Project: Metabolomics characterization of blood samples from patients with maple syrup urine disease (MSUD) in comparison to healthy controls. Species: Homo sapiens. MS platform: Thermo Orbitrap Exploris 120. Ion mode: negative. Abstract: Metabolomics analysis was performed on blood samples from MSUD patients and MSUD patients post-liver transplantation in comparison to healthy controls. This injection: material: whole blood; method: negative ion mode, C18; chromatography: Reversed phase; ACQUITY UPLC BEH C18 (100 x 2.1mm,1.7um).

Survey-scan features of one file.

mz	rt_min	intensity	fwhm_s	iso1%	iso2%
173.8851	7.58	3.0e5	3	-	-
258.8325	7.58	2.9e5	4	-	-
154.8679	7.59	2.4e6	12	-	-
176.8856	7.59	9.2e5	11	-	-
173.8420	7.59	6.7e5	11	-	-
150.8860	7.59	5.4e5	9	-	-
134.8641	7.60	1.4e6	13	-	-
197.7543	7.61	9.6e5	6	-	-
195.7583	7.61	8.0e5	7	-	-
256.9021	7.61	4.4e5	11	-	-
184.8676	7.61	3.6e5	10	-	-
197.7571	7.62	1.2e6	19	-	-
178.8332	7.62	4.5e5	5	-	-
198.8761	7.63	7.6e5	12	-	-
197.8176	7.63	6.5e5	4	-	-
482.8591	7.63	5.2e5	9	-	-
211.9524	7.63	6.0e5	11	-	-
195.7996	7.63	5.4e5	9	-	-
361.8479	7.63	3.3e5	4	-	-
200.8732	7.64	4.7e5	9	-	-
132.9224	7.64	3.3e5	16	-	-
195.8603	7.65	9.6e5	20	-	-
152.8712	7.65	5.5e5	10	-	-
195.8211	7.65	3.8e5	5	-	-
197.8181	7.66	6.5e5	9	-	-
100.9326	7.66	4.1e5	11	-	-
403.9290	7.66	4.0e5	11	-	-
394.9011	7.66	3.3e5	12	-	-
483.8596	7.67	2.8e5	5	-	-
207.9086	7.67	2.8e5	6	-	-
197.8563	7.69	8.3e5	7	-	-
150.9530	7.69	3.6e5	4	-	-
112.8951	7.69	3.1e5	19	-	-
170.8465	7.71	5.1e5	17	-	-
322.8856	7.73	4.4e5	2	-	-
246.8064	7.73	3.3e5	10	-	-
197.7966	7.73	7.5e5	13	-	-
195.7997	7.73	5.7e5	14	-	-
278.9075	7.76	3.8e5	24	-	-
120.9538	7.77	2.3e6	8	-	-
